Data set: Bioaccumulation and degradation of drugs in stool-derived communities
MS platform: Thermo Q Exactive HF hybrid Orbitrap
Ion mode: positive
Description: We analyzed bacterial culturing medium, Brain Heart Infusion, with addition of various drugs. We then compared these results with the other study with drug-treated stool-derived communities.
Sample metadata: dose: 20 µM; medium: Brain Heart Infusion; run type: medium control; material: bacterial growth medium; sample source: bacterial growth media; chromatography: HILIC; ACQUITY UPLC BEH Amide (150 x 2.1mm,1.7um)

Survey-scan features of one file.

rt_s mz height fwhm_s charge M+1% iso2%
26 211.1442 1.1e8 2 1 11 1
26 109.0763 8.8e7 2 1 7 -
26 110.0203 3.4e7 1 - - -
26 328.9156 2.0e7 3 1 11 11
26 98.5124 2.0e7 2 - - -
26 352.0956 1.4e7 2 1 16 -
26 287.8889 1.3e7 2 1 7 10
26 102.1281 9.3e6 4 1 7 -
26 84.0812 8.4e6 1 - - -
26 113.9639 7.6e6 4 - - -
26 60.0449 6.9e6 1 - - -
26 111.0919 6.8e6 2 - - -
26 180.1020 6.5e6 2 1 11 -
26 154.9903 6.2e6 7 - - -
26 245.1286 9.0e7 2 1 15 1
26 197.1286 5.2e7 3 1 10 -
26 345.0534 9.1e6 3 1 16 -
26 265.0973 7.1e6 2 1 16 -
26 167.1180 6.5e6 3 1 11 -
26 305.8995 5.9e6 3 - - -
26 105.0372 1.1e7 3 1 5 -
26 144.0479 7.7e6 5 1 8 -
26 284.1396 4.9e6 3 - - -
27 229.1007 2.6e7 3 1 11 5
27 152.0707 9.6e6 7 1 10 -
27 156.1020 8.4e6 6 1 8 -
27 329.0254 5.1e6 3 1 14 -
28 153.1023 1.3e7 6 1 8 -
28 165.1024 1.2e7 3 1 10 -
28 114.0916 7.6e6 3 1 6 -
28 196.1697 2.0e7 118 - - -
28 142.0864 1.3e7 7 1 8 -
28 338.0799 8.1e6 6 1 16 -
28 162.0663 4.9e6 6 1 11 -
29 114.0917 5.2e6 3 - - -
30 125.0711 5.5e6 8 - - -
30 139.0867 3.3e7 5 1 7 -
30 241.1547 1.3e7 4 1 14 -
30 96.0448 6.7e6 6 - - -
30 197.0009 5.1e6 2 1 5 19
30 114.0552 5.0e6 2 - - -
31 132.1021 1.4e7 12 - - -
31 202.1439 7.5e6 3 1 10 -
31 110.0203 1.1e7 5 - - -
32 93.0372 2.3e7 3 1 3 4
32 195.1129 1.2e7 4 1 11 -
32 79.0217 1.6e7 1 - - -
32 227.1391 9.7e6 4 1 11 -
32 181.0972 6.1e6 4 1 8 -
32 86.0604 2.1e7 3 1 5 -
32 430.2009 1.3e7 2 1 23 -
32 114.0552 7.2e6 3 1 6 -
33 81.0176 1.1e7 4 - - -
33 118.0865 6.8e6 45 1 6 -
33 100.0760 1.1e8 3 1 5 -
33 261.1234 1.5e7 2 1 19 -
33 361.0482 5.6e6 2 1 20 -
34 219.9726 5.3e7 3 1 4 6
34 178.9460 1.9e7 3 - - -
34 79.0216 3.9e9 1 1 3 7
34 252.1231 5.6e6 3 - - -
35 258.9553 5.0e6 6 - - -
35 178.0897 4.8e6 3 - - -
35 256.9600 7.4e7 7 - - -
35 110.0603 3.5e7 5 1 7 -
35 120.0480 1.3e7 8 - - -
35 144.9879 2.5e7 4 - - -
35 61.0112 2.2e7 8 - - -
36 79.0216 5.3e9 4 1 3 -
36 157.0352 8.3e8 6 1 4 9
36 80.0211 5.0e7 5 - - -
36 158.0346 1.3e7 5 - - -
36 82.0208 9.5e6 7 - - -
38 63.9982 2.8e7 7 - - -
38 123.0554 9.7e7 4 1 7 -
39 79.0216 5.1e9 5 - - -
39 81.0263 1.3e7 2 - - -
39 273.9500 5.9e6 4 - - -
40 183.1129 6.9e6 6 1 16 -
40 81.0174 2.7e8 3 - - -
40 110.0603 3.7e7 4 - - -
41 218.1387 6.7e6 5 - - -
41 79.0216 3.5e9 4 - - -
41 261.1234 1.7e7 4 1 16 -
42 199.1078 8.6e6 3 - - -
42 169.0972 7.2e6 6 - - -
42 167.0816 5.6e6 3 - - -
42 126.0551 8.4e6 5 - - -
43 193.1700 7.7e6 6 1 13 -
43 173.1285 5.1e6 7 - - -
43 79.0216 1.0e9 4 - - -
43 81.0174 5.9e7 4 - - -
43 86.0604 3.3e7 2 1 5 -
43 146.0812 2.5e7 2 1 7 -
43 132.1020 1.2e7 12 - - -
43 155.0815 7.3e6 4 1 11 -
45 80.0250 1.4e7 3 - - -
45 98.0604 5.6e6 3 - - -
46 209.2013 6.1e6 6 1 12 -
46 179.1543 1.3e7 6 1 11 -
46 314.2075 1.1e7 7 1 16 2
46 132.1020 1.0e7 3 - - -
46 98.0604 7.0e6 2 1 6 -
46 182.1289 6.1e6 8 - - -
48 140.0707 8.8e6 8 1 8 -
48 141.9587 7.3e6 16 - - -
48 80.0250 7.0e6 2 - - -
48 182.9852 3.0e7 16 1 5 -
48 213.1387 8.2e6 6 1 13 14
48 110.0203 5.7e6 20 - - -
48 74.0969 5.1e6 7 - - -
49 165.1387 2.4e7 6 1 10 -
49 185.0970 5.2e6 4 1 11 -
49 80.0250 4.9e6 3 - - -
50 191.1543 8.3e6 5 1 13 -
50 293.1133 7.2e6 4 - - -
50 151.1230 2.2e7 2 - - -
50 124.0871 5.7e6 5 - - -
51 199.1230 9.7e6 6 1 13 -
52 185.0921 7.6e6 5 1 8 -
52 157.0972 6.0e6 5 1 8 -
52 250.1163 5.7e6 4 1 11 -
52 124.0870 6.2e6 1 - - -
52 298.0969 8.7e7 6 1 12 4
53 228.1343 5.8e7 7 1 11 -
53 211.1078 1.2e7 7 1 11 -
53 79.0217 1.0e8 4 - - -
54 151.1230 3.8e7 5 1 10 -
54 124.0871 6.9e6 4 - - -
54 213.1234 6.7e6 10 1 11 -
55 262.1187 6.0e6 7 - - -
55 185.1073 1.1e7 6 1 13 -
55 243.1341 1.0e7 5 1 11 -
55 88.1125 5.2e6 7 - - -
56 61.0402 5.9e6 4 - - -
57 79.0217 8.2e7 4 - - -
57 186.0761 6.3e6 7 1 9 -
57 220.1180 5.9e7 4 1 9 1
57 183.0916 5.9e6 4 - - -
59 242.1499 6.6e7 10 1 9 2
59 225.1234 1.2e7 10 1 12 -
60 264.1319 9.6e6 7 1 12 -
61 199.1078 3.5e7 8 - - -
61 411.2603 2.1e7 8 1 22 3
61 132.1020 2.0e7 12 1 7 -
61 175.1077 1.2e7 5 1 7 -
61 124.0871 7.5e6 7 - - -
61 86.0968 6.2e6 17 - - -
61 88.1124 5.0e6 2 - - -
61 255.0063 5.0e6 6 1 10 11
61 185.0921 1.2e7 7 - - -
62 124.0871 8.3e6 5 - - -
62 276.1343 6.9e6 9 - - -
62 215.1391 5.4e6 9 1 13 -
63 124.0394 3.8e7 5 1 6 -
63 88.1125 5.3e6 2 - - -
63 214.1186 1.3e7 6 1 10 -
63 330.2024 1.1e7 12 1 16 -
63 427.2552 1.0e7 8 1 22 -
64 79.0217 5.8e7 4 - - -
64 102.1280 1.2e7 24 - - -
64 140.0819 7.2e6 8 1 7 -
64 227.1027 4.1e7 4 1 10 1
64 246.0908 4.9e6 7 - - -
65 209.0922 7.9e6 9 1 12 -
66 88.1125 5.0e6 4 - - -
67 344.1640 4.2e7 8 1 18 4
67 326.1534 2.9e7 8 1 16 4
67 150.0775 5.8e6 8 1 8 -
67 195.1493 5.9e6 10 1 13 -
68 170.0812 2.1e7 8 1 9 2
68 178.1339 1.0e7 6 1 11 -
68 171.0765 6.4e6 4 1 7 -
69 212.1031 6.4e7 7 1 10 -
69 79.0217 6.0e7 2 - - -
69 195.0766 2.5e7 7 1 9 -
69 226.1187 1.7e7 8 - - -
70 184.1082 1.1e7 8 1 8 -
70 124.0871 8.1e6 5 - - -
71 245.0956 5.8e7 8 1 10 4
71 181.0972 8.1e6 8 - - -
73 137.1074 3.5e7 8 - - -
73 88.1125 6.5e6 10 1 6 -
74 124.0871 9.6e6 5 - - -
74 149.1074 8.9e6 7 1 10 -
74 277.1379 5.9e6 9 - - -
74 228.1344 8.2e6 9 - - -
76 276.1345 4.1e7 9 - - -
76 259.1079 5.0e6 9 1 13 -
76 86.0605 1.0e7 4 1 4 -
76 147.0765 9.5e6 4 1 5 -
78 206.1024 1.5e7 7 1 8 -
79 79.0217 4.0e7 7 - - -
79 183.1129 7.3e6 13 - - -
80 167.1180 5.0e6 9 1 11 -
81 127.1231 7.4e7 9 1 7 -
81 79.0217 3.2e7 2 - - -
81 123.0918 2.9e7 8 1 7 -
81 118.0865 6.2e6 17 1 8 -
82 118.0865 7.6e6 22 1 7 -
